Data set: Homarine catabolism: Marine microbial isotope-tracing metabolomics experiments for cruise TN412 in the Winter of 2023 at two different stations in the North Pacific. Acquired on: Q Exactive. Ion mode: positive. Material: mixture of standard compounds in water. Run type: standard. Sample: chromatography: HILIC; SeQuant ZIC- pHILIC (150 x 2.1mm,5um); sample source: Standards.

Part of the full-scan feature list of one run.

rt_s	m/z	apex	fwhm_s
754	112.051	3.3e4	9
755	201.039	7.9e4	95
755	60.058	4.1e4	8
755	329.964	2.8e4	24
755	397.972	2.6e4	52
755	183.034	2.6e4	20
755	166.098	2.3e4	19
756	95.050	8.8e4	6
756	414.981	6.1e4	26
756	107.071	3.7e4	38
756	415.982	3.4e4	16
756	170.027	2.2e4	22
756	648.885	2.2e4	7
757	140.021	2.7e4	18
757	114.128	2.5e4	34
757	128.082	2.3e4	20
758	399.064	5.6e4	18
758	357.070	5.3e4	18
758	91.030	5.1e4	35
758	279.002	4.4e4	31
758	438.998	2.8e4	25
759	125.108	3.0e4	15
759	236.074	2.5e4	11
759	357.027	2.4e4	8
759	454.961	2.4e4	24
759	156.983	2.4e4	20
759	167.107	2.3e4	23
759	181.122	2.2e4	30
760	211.057	1.1e5	10
760	118.035	7.3e4	9
760	292.063	6.8e4	9
760	368.097	4.1e4	23
760	499.952	3.1e4	57
761	102.055	1.4e5	12
761	165.051	3.5e4	27
761	229.067	3.2e4	10
761	150.027	2.6e4	31
761	120.973	2.4e4	10
761	252.083	7.6e4	10
761	233.038	3.3e4	9
761	336.053	3.0e4	7
761	117.103	2.9e4	60
762	231.983	6.9e4	70
762	280.126	3.5e4	6
762	291.029	2.8e4	11
762	173.993	2.6e4	31
762	95.546	2.4e4	11
763	377.044	1.0e5	19
763	142.002	7.8e4	20
763	314.998	7.1e4	59
763	176.026	3.0e4	59
763	200.103	2.9e4	7
763	218.003	2.9e4	67
763	392.288	2.7e4	11
763	410.166	2.6e4	6
763	160.074	2.4e4	8
763	544.939	2.4e4	14
763	329.965	2.3e4	17
764	182.078	2.5e4	15
764	502.040	2.4e4	15
765	70.066	1.5e5	16
765	197.009	1.3e5	119
765	94.546	1.2e5	19
765	116.071	1.1e5	9
765	115.087	7.8e4	11
765	297.090	4.9e4	9
765	177.100	4.4e4	10
765	91.543	3.5e4	16
765	336.326	2.7e4	12
765	280.999	2.5e4	7
765	114.956	2.3e4	12
766	220.082	8.3e4	17
766	114.055	7.1e4	10
766	198.085	3.8e4	10
766	396.037	3.6e4	48
766	385.069	2.6e4	10
766	87.045	2.4e4	24
767	216.006	5.3e4	51
767	250.094	3.4e4	18
767	202.071	3.3e4	18
767	97.077	3.0e4	20
768	93.070	7.9e4	28
768	469.039	2.7e4	7
768	267.977	2.5e4	62
768	213.094	2.3e4	58
768	111.805	2.2e4	27
769	160.013	5.8e4	96
769	137.082	2.5e4	43
769	87.056	2.5e4	28
769	67.042	2.3e4	44
769	138.066	2.2e4	27
770	60.058	4.3e4	47
770	262.051	4.2e4	12
770	462.141	3.4e4	14
770	242.064	3.3e4	13
770	217.006	2.3e4	12
771	298.097	4.7e4	15
771	443.135	4.0e4	18
771	243.017	3.1e4	77
771	108.081	3.1e4	8
771	144.052	2.5e4	30
771	104.107	2.4e4	11
771	284.988	2.3e4	8
771	336.326	2.3e4	4
771	280.002	2.3e4	6
771	453.994	2.3e4	9
772	323.070	6.0e4	11
772	98.985	4.5e4	14
772	116.989	2.2e4	17
773	305.060	3.4e4	12
773	185.071	3.4e4	12
773	125.000	5.3e4	10
773	88.040	5.2e4	5
773	73.077	3.2e4	7
773	111.039	2.5e4	6
774	206.055	4.5e4	12
774	140.107	2.2e4	10
776	219.023	4.0e4	7
776	324.077	3.2e4	7
777	238.067	6.0e4	8
777	74.024	4.1e4	8
777	236.113	2.4e4	13
778	332.058	1.3e5	13
778	197.041	1.2e5	9
778	116.035	3.5e4	7
778	543.941	3.0e4	45
778	131.118	3.0e4	77
778	97.077	2.9e4	19
778	313.176	2.7e4	17
778	322.037	2.3e4	7
779	136.043	1.4e5	11
779	124.038	1.1e5	506
779	278.048	6.5e4	6
779	177.051	3.9e4	10
779	134.027	3.3e4	8
779	169.122	2.2e4	7
780	118.035	7.7e4	5
780	88.022	4.4e4	14
780	90.038	3.8e4	10
780	114.956	2.3e4	17
781	95.050	8.7e4	21
781	291.032	3.8e4	7
781	236.074	2.8e4	13
782	81.045	7.1e4	170
782	159.016	5.5e4	54
782	502.915	3.2e4	49
782	120.973	2.7e4	25
782	88.051	2.6e4	117
782	157.029	2.5e4	67
782	454.961	2.3e4	18
783	155.982	1.3e5	92
783	242.020	5.0e4	20
783	544.939	2.8e4	22
783	355.934	2.4e4	19
783	157.097	2.3e4	9
784	501.914	5.3e4	12
785	94.546	1.4e5	46
785	542.941	4.8e4	19
785	150.027	2.3e4	41
785	437.997	5.8e4	12
785	649.884	3.3e4	16
785	370.991	3.0e4	19
785	126.035	2.5e4	13
786	185.026	3.3e4	18
786	123.007	2.6e4	10
786	214.971	2.5e4	17
787	352.980	4.0e4	19
787	197.995	3.5e4	49
787	500.949	3.1e4	38
787	648.886	2.8e4	14
787	329.965	2.5e4	11
788	101.026	1.0e5	23
788	503.913	3.1e4	17
788	438.998	2.7e4	10
789	269.011	1.5e5	128
789	95.061	6.0e4	8
789	498.951	5.1e4	19
789	243.016	3.3e4	12
789	190.957	2.9e4	87
790	336.115	4.3e4	8
790	93.041	3.6e4	45
790	128.082	2.6e4	16
790	182.078	2.4e4	12
790	307.957	2.2e4	11
791	95.050	8.6e4	6
791	392.288	2.9e4	20
791	181.122	2.2e4	7
792	137.082	2.7e4	7
793	409.007	4.0e4	6
794	536.967	3.8e4	6
795	262.002	3.7e4	6
795	83.018	3.4e4	26
796	265.034	1.0e5	18
796	149.060	2.7e4	13
797	89.108	2.5e4	15
797	100.040	2.3e4	55
797	526.021	2.2e4	8
798	304.027	1.3e5	12
798	340.037	7.7e4	11
798	207.044	4.9e4	11
798	381.027	4.3e4	9
798	218.078	3.8e4	12
798	323.040	3.3e4	8
798	440.053	3.2e4	7
798	607.992	2.9e4	11
798	354.051	2.6e4	37
798	365.050	2.4e4	12
798	540.022	9.9e4	8
798	234.077	6.8e4	10
798	264.083	4.6e4	9
798	554.999	4.5e4	8
798	622.992	4.4e4	9
798	483.998	4.2e4	12
798	421.008	4.0e4	10
798	346.011	2.5e4	15
798	148.097	2.4e4	7
798	363.010	2.4e4	7
799	415.004	7.4e4	8
799	275.008	6.6e4	7
799	361.010	4.2e4	8
799	364.054	4.2e4	9
799	103.051	4.1e4	20
799	410.009	3.3e4	15
799	473.510	3.1e4	7
799	162.998	2.6e4	7
799	625.992	2.3e4	7
800	281.012	1.4e5	11
800	322.039	1.3e5	10
800	184.027	1.3e5	11
800	384.026	1.3e5	12
800	277.041	1.2e5	9
800	239.034	8.9e4	9
800	541.020	8.7e4	8
800	179.049	7.0e4	11
800	561.004	5.9e4	8
800	324.024	5.3e4	12
800	340.013	5.0e4	7
800	341.012	4.9e4	6
800	279.014	4.1e4	16
800	521.023	3.7e4	8
800	602.018	3.4e4	8
800	316.034	3.2e4	11
800	299.022	3.1e4	9
800	411.010	3.0e4	5
800	89.060	2.8e4	25
800	171.102	2.6e4	9
800	383.217	2.5e4	16
801	198.008	1.3e5	11
801	246.073	9.9e4	11
801	363.053	9.5e4	11
801	179.067	9.2e4	11
801	323.027	8.5e4	10
801	202.038	7.3e4	11
801	482.996	6.6e4	9
801	154.035	6.1e4	12
801	272.970	5.8e4	20
801	206.047	5.4e4	9
801	524.023	5.0e4	10
801	679.018	5.0e4	7
801	681.018	4.4e4	7
801	462.022	4.4e4	11
801	342.999	4.3e4	9
801	340.513	3.8e4	6
801	452.996	3.5e4	9
801	522.994	3.4e4	7
801	624.991	3.2e4	7
801	218.051	2.9e4	10
801	463.023	2.7e4	10
801	160.097	2.7e4	12
801	256.166	2.2e4	20
802	136.025	4.6e4	10
802	178.052	4.2e4	10
802	484.995	4.0e4	9
802	87.045	3.5e4	10
802	354.099	3.5e4	15
802	525.024	2.8e4	11
802	283.009	2.5e4	9
802	501.007	2.4e4	9
802	95.546	2.3e4	13
803	338.004	3.3e4	13
803	623.994	2.9e4	8
803	129.077	2.8e4	44
803	336.326	2.5e4	9
804	95.050	9.6e4	13
804	109.102	2.9e4	72
804	117.103	2.7e4	29
804	222.010	2.5e4	11
805	222.022	1.5e5	17
805	307.026	1.3e5	17
805	321.027	4.9e4	8
805	328.000	4.7e4	17
805	467.997	3.8e4	6
805	262.002	3.5e4	8
805	447.022	3.5e4	13
805	369.027	3.2e4	15
805	284.010	2.4e4	8
805	329.997	2.2e4	5
805	165.114	2.2e4	7
806	107.086	2.5e4	33
807	87.056	2.6e4	9
808	536.966	3.9e4	4
808	211.039	2.9e4	8
808	259.148	2.6e4	23
809	224.037	3.3e4	37
810	193.134	2.6e4	68
810	113.071	2.5e4	10
811	291.031	7.1e4	10
811	210.025	4.5e4	10
811	418.991	3.0e4	8
811	438.998	2.9e4	30
811	83.039	2.5e4	30
811	114.956	2.5e4	10
812	95.050	8.6e4	6
812	228.035	3.2e4	10
813	292.033	2.6e4	7
814	251.051	1.3e5	10
814	60.058	4.7e4	10
814	335.021	4.6e4	8
814	135.102	3.3e4	28
814	289.997	3.3e4	7
814	232.007	3.2e4	10
814	355.995	2.6e4	9
815	523.896	3.2e4	27
815	166.050	2.6e4	47
817	94.546	1.1e5	6
817	60.058	4.1e4	7
817	304.248	2.8e4	58
817	218.003	2.8e4	34
817	355.935	2.2e4	13
818	396.037	3.6e4	78
818	343.296	2.2e4	6
819	626.911	2.9e4	11
820	284.988	2.2e4	11
821	439.995	4.0e4	33
821	120.973	2.5e4	20
821	101.060	2.4e4	28
821	236.954	2.3e4	11
822	352.980	4.8e4	46
822	315.093	4.3e4	8
822	232.984	2.6e4	21
823	338.181	8.0e4	10
823	226.180	2.3e4	8
824	354.176	3.3e4	8
824	280.002	3.2e4	30
824	315.105	2.9e4	9
825	189.076	1.3e5	10
825	293.123	1.0e5	8
825	179.997	4.9e4	49
825	626.910	3.5e4	9
825	111.092	3.0e4	36
825	605.893	3.0e4	17
825	184.057	2.9e4	29
825	650.884	2.8e4	6
825	398.968	2.5e4	17
825	731.854	2.4e4	9
825	128.082	2.2e4	13
825	233.981	2.2e4	22
826	542.940	5.1e4	60
826	143.067	3.4e4	8
826	163.076	3.3e4	133
826	712.878	2.7e4	13
826	97.065	2.3e4	8
826	122.097	2.3e4	6
826	128.071	2.2e4	8
827	239.985	8.3e4	108
827	118.035	8.2e4	43
827	141.005	6.3e4	30
827	647.884	4.0e4	51
827	171.065	2.8e4	6
827	101.028	2.6e4	9
827	214.971	2.5e4	18
828	173.993	2.8e4	29
828	116.071	2.6e4	60
828	319.114	2.5e4	33
828	166.050	2.5e4	7
829	267.977	3.2e4	35
829	108.081	2.3e4	11
830	498.951	6.1e4	27
830	60.058	4.6e4	33
830	157.980	2.8e4	33
831	221.024	5.0e4	94
831	370.991	4.0e4	25
831	416.979	3.3e4	31
831	125.096	2.5e4	9
831	231.983	8.7e4	102
831	437.997	6.5e4	102
831	138.028	5.0e4	27
831	357.099	3.1e4	18
831	144.052	2.8e4	22
831	169.122	2.3e4	6
831	603.894	2.2e4	24
831	336.326	2.2e4	23
832	74.061	8.1e4	76
832	84.064	5.1e4	11
832	502.915	3.6e4	31
832	544.938	3.5e4	13
832	156.991	2.8e4	124
832	295.978	2.4e4	10
833	226.021	9.5e4	30
833	396.970	6.1e4	97
